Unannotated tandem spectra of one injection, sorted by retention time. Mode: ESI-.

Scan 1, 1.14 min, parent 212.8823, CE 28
peak_mz,RA
68.995,2
112.986,8
118.895,17
125.097,2
151.113,2
168.892,3
168.990,100
169.088,4
169.124,4
212.882,11

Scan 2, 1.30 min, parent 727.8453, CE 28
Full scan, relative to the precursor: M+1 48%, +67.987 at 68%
peak_mz,RA
102.957,30
108.127,3
112.986,100
114.990,3
170.945,3
180.973,12
238.932,12
248.960,29
300.970,14
306.919,12
316.949,23
374.906,5
384.937,5
393.097,3
410.021,3
438.725,3
520.908,3

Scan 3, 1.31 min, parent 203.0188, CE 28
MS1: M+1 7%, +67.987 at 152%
peak_mz,RA
92.026,3
135.032,100
136.036,3

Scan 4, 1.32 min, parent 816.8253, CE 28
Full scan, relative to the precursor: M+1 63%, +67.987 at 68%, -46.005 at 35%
peak_mz,RA
85.056,3
92.928,7
102.957,35
104.955,17
109.030,3
112.986,100
170.945,5
180.973,10
217.223,8
228.902,4
238.933,18
240.929,10
248.961,29
292.990,5
306.920,13
316.949,15
374.903,7
384.937,8
442.897,4
533.474,4

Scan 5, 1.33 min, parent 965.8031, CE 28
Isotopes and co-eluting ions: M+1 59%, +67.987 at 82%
peak_mz,RA
102.957,28
104.954,5
112.986,100
152.913,5
180.974,14
238.932,17
248.961,35
300.960,17
306.920,17
316.949,18
374.906,6
384.934,7
442.893,9
454.015,4
578.865,5
609.388,5

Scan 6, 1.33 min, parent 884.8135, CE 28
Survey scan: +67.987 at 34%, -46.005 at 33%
peak_mz,RA
68.011,4
102.957,33
104.954,12
112.986,100
180.973,12
215.971,4
238.931,18
240.928,9
248.962,35
249.751,5
300.973,5
306.919,11
308.915,5
316.948,16
353.035,4
374.908,8
376.903,4
384.935,5
432.862,5
442.899,4
452.925,5
458.511,4

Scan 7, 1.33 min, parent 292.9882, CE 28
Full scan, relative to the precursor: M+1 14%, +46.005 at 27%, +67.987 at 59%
peak_mz,RA
89.024,17
112.986,4
157.013,100
157.037,4
225.001,65
292.987,4

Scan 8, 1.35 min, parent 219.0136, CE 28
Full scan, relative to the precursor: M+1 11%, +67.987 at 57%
peak_mz,RA
92.928,3
135.032,7
151.026,100
152.031,3

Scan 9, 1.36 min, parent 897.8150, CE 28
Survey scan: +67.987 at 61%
peak_mz,RA
102.957,26
104.954,6
112.986,100
180.973,19
238.931,16
248.960,37
294.339,6
300.965,22
306.919,19
316.684,5
316.947,16
384.933,9

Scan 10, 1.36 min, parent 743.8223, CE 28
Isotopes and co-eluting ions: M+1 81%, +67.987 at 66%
peak_mz,RA
57.025,7
92.929,7
99.867,6
102.957,22
112.986,100
113.990,9
180.974,13
217.226,12
228.028,8
238.933,10
248.961,19
265.806,6
292.988,11
300.956,10
306.921,11
316.950,18
363.966,7
379.970,6
384.936,8

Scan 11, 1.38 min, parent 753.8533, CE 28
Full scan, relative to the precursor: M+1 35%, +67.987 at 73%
peak_mz,RA
102.957,27
104.954,6
111.925,5
112.986,100
120.908,5
170.944,6
180.973,10
217.228,9
238.932,12
248.961,33
300.961,5
304.947,5
306.920,11
316.948,19
384.937,6

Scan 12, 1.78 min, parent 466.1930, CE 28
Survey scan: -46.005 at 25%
peak_mz,RA
57.035,4
59.014,3
61.988,100
68.995,3
87.009,3
97.066,2
99.045,2
112.986,7
113.061,2

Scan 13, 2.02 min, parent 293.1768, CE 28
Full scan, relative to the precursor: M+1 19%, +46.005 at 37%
peak_mz,RA
71.013,9
99.082,3
125.061,4
192.116,4
220.147,33
221.155,95
222.158,4
236.106,100
237.110,4
249.151,3
249.186,31
293.177,50

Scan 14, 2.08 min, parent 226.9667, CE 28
peak_mz,RA
57.035,5
59.014,4
73.029,3
83.050,9
87.009,4
97.066,4
99.926,2
102.989,4
112.986,11
114.989,8
123.081,3
127.040,4
130.984,76
131.985,4
139.076,2
139.112,2
158.979,100
159.980,6
165.128,3
183.103,6
183.139,8
209.118,8

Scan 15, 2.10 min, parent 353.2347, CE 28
peak_mz,RA
59.014,15
73.029,13
87.009,19
112.986,12
309.208,18
309.244,23
353.238,100

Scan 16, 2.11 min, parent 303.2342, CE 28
peak_mz,RA
57.035,18
59.014,14
87.009,12
97.066,12
112.985,7
155.072,9
158.978,9
213.965,23
239.092,10
257.104,16
257.136,8
265.851,7
287.004,8
300.975,12
303.235,100

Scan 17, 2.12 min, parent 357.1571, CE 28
peak_mz,RA
57.035,40
59.014,100
60.082,28
68.995,39
87.009,100
99.926,35
112.986,68
129.056,30
143.072,34
199.971,36
216.922,36
300.956,41
311.150,57
357.153,49

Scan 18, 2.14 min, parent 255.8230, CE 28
peak_mz,RA
219.846,100
255.822,5

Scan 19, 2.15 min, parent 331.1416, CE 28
peak_mz,RA
59.014,65
62.938,31
68.995,52
87.009,81
97.066,40
99.045,79
112.986,89
148.950,63
160.799,32
162.839,33
217.270,50
292.226,28
331.138,100

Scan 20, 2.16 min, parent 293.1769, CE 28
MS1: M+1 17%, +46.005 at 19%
peak_mz,RA
61.988,5
71.013,9
116.929,7
124.052,4
192.116,6
193.161,5
214.255,13
220.147,31
221.155,79
236.106,100
249.187,21
293.177,65

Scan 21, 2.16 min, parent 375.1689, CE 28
peak_mz,RA
57.035,60
59.014,48
59.969,31
61.988,65
73.020,34
73.029,54
87.009,100
99.045,50
113.061,66
143.071,51
300.960,51
329.162,99

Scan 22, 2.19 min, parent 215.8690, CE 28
peak_mz,RA
59.014,3
71.013,3
125.874,100
126.881,4
127.871,2
153.129,3
157.863,14
170.871,3
171.103,6
177.904,10
197.118,3

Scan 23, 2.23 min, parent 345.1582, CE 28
peak_mz,RA
57.035,42
59.014,37
61.988,21
73.029,22
97.066,37
112.986,46
113.061,26
117.020,25
143.072,27
172.195,22
300.981,38
345.155,100

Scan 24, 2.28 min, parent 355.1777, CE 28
peak_mz,RA
57.035,34
59.014,96
71.094,26
87.009,54
93.972,28
99.926,95
100.934,25
112.986,62
116.929,100
125.873,43
197.000,31
213.180,25
214.871,50
214.891,28
219.173,26
289.883,34
293.249,55
297.244,37
300.955,42
309.170,59
337.239,33

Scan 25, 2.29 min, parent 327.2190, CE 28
peak_mz,RA
57.035,12
59.014,23
86.935,6
87.009,11
115.921,8
116.929,13
255.917,7
267.195,9
278.076,7
281.249,17
283.243,14
300.947,17
309.208,16
309.246,20
327.221,100

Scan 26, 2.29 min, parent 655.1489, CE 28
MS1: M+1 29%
peak_mz,RA
59.014,8
61.988,65
68.995,15
72.981,7
78.959,20
94.058,6
100.934,27
112.986,36
113.988,6
115.921,14
118.079,6
141.139,6
143.971,6
158.976,24
258.979,8
300.970,16
378.425,8
447.135,100
448.137,11
563.837,6
627.152,9
655.148,77

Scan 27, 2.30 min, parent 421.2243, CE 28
peak_mz,RA
61.988,100
95.911,28
98.076,27
112.986,67
148.835,28
217.258,36
300.967,43
414.047,34

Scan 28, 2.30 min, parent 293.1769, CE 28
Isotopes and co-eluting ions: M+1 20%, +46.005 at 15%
peak_mz,RA
71.013,8
79.993,2
116.929,4
126.007,2
136.090,4
192.116,13
193.160,49
220.147,30
221.155,97
222.158,3
236.106,100
236.133,3
237.109,3
249.186,22
293.177,64

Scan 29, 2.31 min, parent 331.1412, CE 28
peak_mz,RA
57.035,58
59.014,78
87.009,53
99.046,84
112.986,100
113.060,30
214.167,100
229.011,32
300.952,52
331.140,76

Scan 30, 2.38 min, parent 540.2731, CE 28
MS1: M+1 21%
peak_mz,RA
57.035,11
61.988,50
83.050,23
94.055,11
101.967,10
112.986,30
196.036,12
343.229,24
519.117,11
540.270,100

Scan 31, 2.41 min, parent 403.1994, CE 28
peak_mz,RA
57.035,53
59.014,34
61.988,73
68.995,26
87.009,60
97.067,30
112.986,100
113.061,38
115.922,32
118.839,39
126.906,28
215.861,62
300.963,28
403.196,63

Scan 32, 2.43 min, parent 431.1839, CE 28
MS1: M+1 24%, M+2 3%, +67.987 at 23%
peak_mz,RA
57.035,29
61.988,65
68.995,31
87.009,46
99.045,38
112.986,61
134.871,23
158.978,26
224.819,24
235.862,25
300.967,56
385.181,38
431.185,100

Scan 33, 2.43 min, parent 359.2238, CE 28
peak_mz,RA
59.014,91
87.009,39
97.066,35
99.046,31
100.934,33
103.976,26
112.986,100
116.930,33
297.224,33
300.954,78
341.209,46

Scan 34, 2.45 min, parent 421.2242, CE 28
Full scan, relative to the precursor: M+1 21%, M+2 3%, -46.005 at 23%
peak_mz,RA
57.035,34
61.988,94
67.001,28
68.011,26
68.995,49
87.009,35
99.045,40
112.986,100
158.978,41
185.128,33
300.954,60

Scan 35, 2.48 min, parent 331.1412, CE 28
peak_mz,RA
57.035,42
59.014,69
87.009,45
87.045,29
99.045,73
112.986,100
113.061,34
164.081,26
213.199,50
213.224,90
300.946,33
300.980,57
331.137,44

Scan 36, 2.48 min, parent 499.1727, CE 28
peak_mz,RA
59.014,5
61.988,9
68.995,35
87.009,7
97.066,4
99.926,5
112.986,100
120.908,5
217.275,7
385.984,5
400.463,5

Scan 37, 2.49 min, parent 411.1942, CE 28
peak_mz,RA
68.922,34
73.037,35
87.009,54
99.926,100
112.986,70
116.929,65
160.975,39
215.273,95
251.014,33
300.956,46
352.393,37
373.703,31

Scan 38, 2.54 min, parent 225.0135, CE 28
peak_mz,RA
57.035,2
59.014,2
68.995,30
71.049,2
87.009,3
112.986,100
137.098,3
179.057,2
181.087,3
181.124,4
181.160,3
214.141,7
225.013,2

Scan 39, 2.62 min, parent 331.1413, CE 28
peak_mz,RA
57.035,43
59.014,48
68.995,30
87.009,79
99.045,72
112.986,100
113.061,30
213.970,32
214.251,86
217.161,40
227.094,25
235.132,29
296.199,25
300.964,51
331.139,45

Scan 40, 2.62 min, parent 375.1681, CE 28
peak_mz,RA
50.984,38
57.035,65
59.014,52
61.988,45
81.103,34
87.009,100
97.066,96
112.986,62
116.904,37
123.082,47
125.061,37
140.858,38
141.056,49
143.072,72
215.142,86
239.727,43
246.004,38
266.786,39
300.971,56
329.160,72

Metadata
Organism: Mus musculus
MS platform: Thermo Q Exactive HF hybrid Orbitrap
Medium: standard chow diet
Material: liver
Study: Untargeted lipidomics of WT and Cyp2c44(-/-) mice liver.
